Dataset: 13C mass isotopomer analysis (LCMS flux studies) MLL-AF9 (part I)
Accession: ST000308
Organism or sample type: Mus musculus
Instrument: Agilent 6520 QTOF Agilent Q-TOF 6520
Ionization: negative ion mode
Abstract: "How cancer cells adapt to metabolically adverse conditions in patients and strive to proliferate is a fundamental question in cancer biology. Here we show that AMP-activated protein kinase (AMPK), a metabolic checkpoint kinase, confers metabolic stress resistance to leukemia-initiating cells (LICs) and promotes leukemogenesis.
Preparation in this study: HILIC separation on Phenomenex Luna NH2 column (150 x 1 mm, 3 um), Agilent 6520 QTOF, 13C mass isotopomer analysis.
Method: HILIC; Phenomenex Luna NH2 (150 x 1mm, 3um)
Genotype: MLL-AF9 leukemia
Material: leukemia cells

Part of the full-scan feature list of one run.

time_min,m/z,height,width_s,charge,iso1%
28.29,824.547,2.8e3,41,1,56
28.29,747.530,1.9e3,34,-,-
28.29,997.018,1.6e3,8,-,-
28.31,467.133,2.0e3,13,-,-
28.31,501.262,1.3e3,38,-,-
28.33,733.217,5.4e3,22,1,58
28.33,725.480,2.6e3,7,-,-
28.33,594.156,2.0e3,20,-,-
28.33,798.542,1.4e3,26,-,-
28.33,852.160,1.3e3,14,-,-
28.33,855.270,1.2e3,17,-,-
28.34,716.513,1.6e3,88,-,-
28.34,227.200,1.4e3,46,-,-
28.34,331.265,1.3e3,33,-,-
28.41,715.509,4.7e3,95,-,-
28.41,956.975,1.5e3,104,-,-
28.43,466.133,3.8e3,83,-,-
28.43,662.225,3.2e3,28,-,-
28.44,739.181,5.1e3,41,1,56
28.44,463.143,3.9e3,26,1,44
28.44,171.137,1.8e3,145,-,-
28.44,763.173,1.7e3,26,1,61
28.46,423.094,2.2e3,34,-,-
28.46,583.200,1.7e3,20,1,52
28.46,846.627,1.2e3,11,-,-
28.48,815.190,1.4e3,23,1,65
28.49,249.973,1.6e3,80,-,-
28.49,780.486,1.2e3,16,-,-
28.51,329.091,1.9e3,27,-,-
28.51,795.186,1.7e3,53,-,-
28.51,502.255,1.3e3,11,-,-
28.53,775.529,2.4e3,24,1,44
28.53,651.477,2.3e3,129,-,-
28.53,306.073,1.7e3,35,-,-
28.54,800.543,3.3e3,41,-,-
28.54,331.099,2.0e3,13,-,-
28.54,931.992,1.5e3,31,2,102
28.54,543.101,1.5e3,75,-,-
28.54,772.194,1.3e3,22,-,-
28.56,909.141,3.9e3,39,1,71
28.56,862.224,2.5e3,23,-,-
28.58,787.213,1.5e3,16,-,-
28.58,681.511,1.3e3,13,-,-
28.58,501.254,1.3e3,16,-,-
28.59,774.530,4.5e3,43,-,-
28.59,392.290,3.5e3,34,-,-
28.59,863.221,3.1e3,20,-,-
28.59,751.466,2.6e3,31,-,-
28.59,567.211,2.4e3,52,-,-
28.59,257.924,2.2e3,106,-,-
28.59,801.539,1.6e3,56,-,-
28.59,176.044,1.4e3,253,-,-
28.59,727.448,1.2e3,5,-,-
28.61,801.133,1.6e3,29,-,-
28.63,370.243,5.1e3,45,-,-
28.63,907.139,4.5e3,43,1,77
28.63,861.223,3.7e3,23,-,-
28.63,913.578,3.0e3,65,1,60
28.63,911.143,1.7e3,33,-,-
28.63,389.119,1.3e3,40,-,-
28.63,655.492,1.3e3,45,-,-
28.63,493.230,1.3e3,12,-,-
28.63,577.124,1.3e3,55,-,-
28.63,657.497,1.2e3,22,-,-
28.64,768.532,4.6e3,165,-,-
28.64,293.175,3.0e3,163,-,-
28.64,764.533,2.2e3,118,-,-
28.64,775.536,2.2e3,29,-,-
28.64,653.118,1.8e3,23,1,51
28.64,359.117,1.6e3,50,-,-
28.64,592.403,1.4e3,66,-,-
28.66,725.485,3.3e3,15,-,-
28.66,617.150,2.5e3,13,1,46
28.66,652.139,2.2e3,40,-,-
28.66,582.076,1.7e3,178,-,-
28.66,864.221,1.5e3,18,1,56
28.66,681.501,1.4e3,8,-,-
28.68,697.477,3.8e3,32,-,-
28.68,580.079,3.3e3,55,-,-
28.68,635.490,1.8e3,216,-,-
28.68,762.560,1.5e3,89,-,-
28.68,742.529,1.4e3,65,-,-
28.68,807.236,1.3e3,33,-,-
28.69,371.241,1.7e3,34,-,-
28.69,780.473,1.4e3,28,1,73
28.69,773.549,1.3e3,18,-,-
28.69,804.547,1.2e3,13,-,-
28.71,345.086,3.8e3,85,-,-
28.71,914.243,2.8e3,68,1,85
28.71,931.489,1.7e3,32,-,-
28.71,619.149,1.5e3,23,1,49
28.73,798.548,2.2e3,30,-,-
28.73,653.484,2.0e3,113,-,-
28.73,486.246,1.3e3,25,-,-
28.74,887.563,3.9e3,96,1,55
28.74,705.491,1.7e3,101,-,-
28.74,162.837,1.3e3,34,-,-
28.76,388.130,1.7e3,354,-,-
28.76,232.923,1.3e3,67,-,-
28.78,719.217,5.2e3,30,-,-
28.78,772.546,2.3e3,58,-,-
28.78,829.949,1.5e3,42,1,74
28.78,752.504,1.4e3,23,-,-
28.78,525.139,1.3e3,35,-,-
28.79,661.197,1.9e3,42,-,-
28.79,721.219,1.8e3,29,-,-
28.79,516.281,1.6e3,21,-,-
28.79,681.511,1.4e3,8,-,-
28.81,666.188,3.0e3,27,-,-
28.81,780.486,1.4e3,17,-,-
28.81,737.204,1.3e3,22,-,-
28.81,804.565,1.3e3,75,-,-
28.83,701.172,1.9e3,29,-,-
28.83,915.504,1.3e3,14,-,-
28.84,722.199,2.6e3,21,1,53
28.84,195.032,1.3e3,63,-,-
28.84,831.433,1.3e3,15,-,-
28.86,725.497,3.9e3,36,-,-
28.86,330.918,2.7e3,74,-,-
28.86,667.180,2.1e3,27,-,-
28.86,467.131,2.1e3,31,-,-
28.86,830.447,1.6e3,42,-,-
28.88,260.918,1.2e3,64,-,-
28.89,720.219,3.0e3,31,-,-
28.89,769.534,2.3e3,162,-,-
28.91,274.051,2.6e3,227,-,-
28.91,912.258,1.8e3,22,-,-
28.91,787.537,1.5e3,20,-,-
28.91,773.546,1.4e3,22,-,-
28.93,780.476,1.6e3,44,-,-
28.94,331.104,1.8e3,22,-,-
28.96,593.131,1.7e3,50,-,-
28.96,703.510,1.7e3,50,-,-
28.96,281.248,1.3e3,66,-,-
28.99,329.091,1.7e3,79,-,-
29.01,676.495,4.7e3,329,-,-
29.01,711.462,1.6e3,122,-,-
29.01,256.235,1.5e3,50,-,-
29.01,1045.210,1.5e3,51,1,71
29.01,390.128,1.2e3,65,-,-
29.03,673.250,3.0e3,29,1,63
29.03,459.018,1.5e3,188,-,-
29.03,578.503,1.3e3,119,-,-
29.03,771.543,1.2e3,62,-,-
29.04,846.643,2.0e3,35,-,-
29.06,394.280,3.9e3,19,-,-
29.06,662.517,1.5e3,73,-,-
29.06,691.488,1.3e3,13,-,-
29.08,591.401,3.5e3,77,-,-
29.08,331.101,1.8e3,52,-,-
29.08,753.466,1.3e3,6,-,-
29.09,681.518,1.5e3,7,-,-
29.09,687.519,1.3e3,32,-,-
29.11,605.453,2.8e3,200,1,41
29.11,751.477,2.0e3,20,-,-
29.11,679.500,1.9e3,120,-,-
29.11,525.140,1.4e3,163,-,-
29.13,773.176,3.4e3,28,-,-
29.13,695.459,1.4e3,10,-,-
29.13,973.216,1.4e3,62,1,61
29.14,289.060,2.6e3,41,-,-
29.14,467.137,1.6e3,9,-,-
29.14,982.158,1.3e3,61,-,-
29.16,725.496,3.9e3,13,-,-
29.16,770.540,2.6e3,112,-,-
29.16,1031.195,2.0e3,49,-,-
29.16,347.089,1.7e3,127,-,-
29.16,227.200,1.6e3,169,-,-
29.16,657.506,1.4e3,31,-,-
29.16,775.543,1.4e3,28,-,-
29.16,935.248,1.3e3,39,1,73
29.18,677.500,2.8e3,154,-,-
29.18,678.492,2.0e3,90,-,-
29.18,856.282,1.9e3,32,-,-
29.19,921.191,2.1e3,50,-,-
29.19,845.607,2.1e3,51,-,-
29.21,769.193,5.1e3,58,-,-
29.21,661.514,3.3e3,75,-,-
29.21,923.189,1.6e3,58,1,67
29.21,681.501,1.5e3,9,-,-
29.21,248.041,1.4e3,15,-,-
29.23,617.417,5.3e3,83,1,45
29.23,1029.196,5.1e3,49,-,-
29.23,971.228,4.7e3,43,-,-
29.23,655.493,1.3e3,27,-,-
29.24,442.255,1.3e3,11,-,-
29.24,852.506,1.3e3,71,-,-
29.26,913.243,3.5e3,68,-,-
29.26,660.511,2.5e3,71,-,-
29.26,737.216,2.0e3,26,-,-
29.26,981.276,1.8e3,33,-,-
29.28,922.192,1.6e3,49,-,-
29.28,983.274,1.5e3,29,1,62
29.28,983.156,1.2e3,53,-,-
29.28,753.477,1.2e3,14,-,-
29.29,972.228,2.1e3,45,-,-
29.29,470.251,1.4e3,10,-,-
29.29,518.275,1.2e3,27,-,-
29.31,632.486,1.3e3,30,-,-
29.31,921.525,1.2e3,51,-,-
